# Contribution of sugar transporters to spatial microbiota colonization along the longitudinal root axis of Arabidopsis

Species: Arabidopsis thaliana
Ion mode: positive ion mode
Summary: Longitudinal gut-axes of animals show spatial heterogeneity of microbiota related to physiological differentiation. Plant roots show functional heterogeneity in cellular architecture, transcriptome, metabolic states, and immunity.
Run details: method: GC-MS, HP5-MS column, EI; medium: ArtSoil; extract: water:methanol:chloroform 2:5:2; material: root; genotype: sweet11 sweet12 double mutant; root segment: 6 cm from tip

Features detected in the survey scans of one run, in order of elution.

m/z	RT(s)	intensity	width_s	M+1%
139.0	321	8.8e2	2	-
112.0	321	5.3e3	1	-
97.0	321	5.1e3	2	-
116.0	321	4.7e3	2	-
198.0	321	4.7e3	1	-
62.0	321	2.9e3	3	-
228.0	321	2.3e3	1	-
102.0	322	2.4e3	5	-
137.0	322	4.9e3	2	-
94.0	322	9.2e2	4	-
177.1	322	6.8e3	2	16
156.0	322	4.9e3	2	-
96.0	322	4.8e3	2	-
87.0	322	4.4e3	5	-
181.0	322	1.9e3	1	-
83.0	322	1.8e3	2	-
170.0	322	1.1e3	2	-
125.0	323	5.6e3	2	-
124.0	323	2.7e3	2	-
111.0	323	2.0e3	4	-
150.0	323	3.1e3	3	-
137.9	323	1.2e3	4	-
228.0	323	1.3e3	2	-
117.0	323	6.5e3	3	-
66.9	323	3.3e3	3	-
183.0	323	1.9e3	2	-
115.0	324	4.3e3	2	-
161.0	324	1.6e3	3	-
162.9	324	1.1e3	2	-
284.9	324	9.6e2	2	-
101.0	324	4.7e3	3	-
251.0	324	3.7e3	1	-
251.9	324	1.2e3	1	-
225.0	324	1.1e3	1	-
189.0	324	5.7e3	1	-
249.0	324	4.9e3	1	-
95.0	324	1.7e3	4	-
249.9	324	1.6e3	1	-
247.0	324	1.3e3	2	-
179.0	324	9.8e2	3	-
174.0	324	2.4e3	1	-
176.0	324	2.1e3	2	-
159.1	324	5.2e3	2	-
160.0	325	7.1e3	2	-
140.0	325	2.4e3	2	-
146.1	327	4.8e3	5	-
93.0	328	3.6e3	2	-
216.0	328	3.5e3	1	26
99.0	329	1.5e3	2	-
137.9	330	9.0e2	2	-
235.0	331	3.5e3	1	16
98.0	331	1.0e3	2	-
170.0	332	6.6e3	1	17
111.0	332	4.4e3	1	-
125.0	332	3.4e3	1	-
142.0	332	2.7e3	2	-
169.0	332	1.3e3	1	-
161.0	332	1.6e3	2	-
129.0	332	1.3e3	4	-
190.1	333	1.8e3	2	-
223.0	335	1.3e3	2	27
129.0	335	1.8e3	2	-
251.0	335	1.8e3	2	-
221.0	335	1.2e3	2	-
95.0	337	1.4e3	4	-
116.0	338	1.8e3	2	-
176.0	338	2.1e3	2	-
156.9	338	1.5e3	2	-
144.0	338	2.5e3	2	-
129.1	338	1.9e3	4	-
192.9	338	1.2e3	3	-
124.9	338	9.7e2	1	-
266.9	338	9.2e2	1	-
265.0	338	2.8e3	1	27
248.9	338	2.3e3	1	-
146.1	338	3.7e3	4	-
307.0	339	1.7e3	2	-
82.1	339	4.4e3	2	-
253.0	339	1.0e3	2	-
83.1	340	4.5e3	2	-
85.0	340	2.6e3	2	-
67.9	340	8.9e2	7	-
90.0	340	2.1e3	2	-
190.0	340	1.8e3	2	-
104.0	340	7.0e3	2	-
189.0	340	9.1e2	1	-
119.0	341	4.0e3	2	-
204.0	341	1.6e3	2	-
159.9	343	1.9e3	2	-
187.9	343	1.0e3	1	-
155.0	343	3.4e3	1	-
167.0	344	4.4e3	1	-
220.0	344	2.4e3	2	-
137.0	344	2.4e3	1	-
163.0	344	3.4e3	1	-
274.0	344	2.2e3	1	-
212.0	344	1.8e3	2	26
221.0	344	1.3e3	2	-
168.0	344	1.0e3	2	-
217.0	344	8.8e2	4	-
177.0	346	1.5e3	2	-
129.0	346	3.0e3	4	-
113.0	346	2.9e3	3	-
84.0	346	1.8e3	2	-
99.1	348	5.2e3	2	-
98.1	348	3.8e3	2	-
83.0	348	2.1e3	2	-
112.0	348	1.3e3	2	-
251.0	350	2.7e3	2	11
221.0	350	2.5e3	2	-
162.1	350	1.8e3	2	-
68.0	350	1.1e3	3	-
206.1	350	4.7e3	1	-
101.0	350	2.9e3	3	-
220.0	350	2.7e3	1	-
174.0	350	1.8e3	2	-
116.0	350	1.7e3	3	-
222.0	350	8.8e2	2	-
190.0	350	1.4e3	3	-
150.0	350	4.9e3	3	-
151.0	351	1.9e3	2	-
175.0	351	6.9e3	1	15
160.0	351	2.2e3	2	-
237.0	352	1.3e3	1	-
192.9	352	1.2e3	2	-
129.0	352	2.4e3	2	-
219.1	352	3.0e3	2	-
179.0	353	2.5e3	1	-
68.0	354	1.1e3	3	-
129.0	354	1.2e3	3	-
160.0	354	1.1e3	2	-
197.0	355	4.6e3	2	16
241.0	355	4.6e3	1	16
120.0	355	3.5e3	2	-
113.9	355	1.1e3	4	-
172.9	355	9.1e2	2	-
99.2	356	9.9e2	3	-
83.0	356	1.9e3	3	-
92.0	356	1.8e3	2	-
85.0	356	1.7e3	3	-
137.9	356	1.3e3	2	-
136.0	356	6.3e3	2	-
96.0	356	2.7e3	3	-
137.0	356	2.4e3	1	-
84.0	356	1.8e3	2	-
94.9	356	1.6e3	3	-
98.9	356	1.5e3	2	-
112.0	356	6.1e3	2	-
138.9	356	2.6e3	2	-
180.0	356	2.5e3	2	-
139.9	356	2.3e3	2	-
68.0	356	1.9e3	2	-
82.0	356	1.1e3	3	-
204.9	357	1.2e3	2	-
189.9	357	9.2e2	1	-
279.0	357	6.2e3	1	-
192.9	357	3.5e3	1	23
246.9	357	3.2e3	1	27
189.0	357	2.8e3	1	-
192.0	357	2.5e3	1	-
281.0	357	2.3e3	2	28
280.0	357	2.1e3	1	-
211.0	357	1.1e3	1	-
174.9	357	8.9e2	1	-
177.0	358	2.4e3	2	-
263.0	358	2.3e3	1	-
265.0	358	1.9e3	1	-
203.0	358	1.1e3	1	-
248.9	358	1.0e3	1	-
124.0	358	9.7e2	3	-
162.9	358	9.1e2	1	-
155.0	358	1.7e3	2	-
89.0	358	4.5e3	2	-
176.0	358	2.9e3	1	-
171.1	359	3.9e3	1	16
113.0	359	3.8e3	1	-
97.0	359	3.7e3	2	-
115.1	359	3.2e3	2	-
87.0	359	3.3e3	4	-
217.0	360	1.2e3	2	-
157.0	361	1.1e3	1	-
97.9	362	1.4e3	5	-
99.0	362	1.3e3	4	-
228.9	362	1.2e3	1	-
174.0	364	3.7e3	1	17
228.0	364	4.4e3	2	23
97.1	366	4.8e3	2	-
95.0	366	2.0e3	2	-
129.0	366	1.5e3	9	-
128.1	366	5.2e3	2	-
111.0	366	1.4e3	2	-
83.0	366	1.0e3	4	-
166.0	367	2.6e3	1	19
146.1	368	3.0e3	3	-
85.0	368	2.1e3	5	-
67.9	368	1.0e3	4	-
140.9	369	1.3e3	2	-
123.9	369	1.2e3	2	-
178.9	369	9.1e2	2	-
267.0	369	8.8e2	2	-
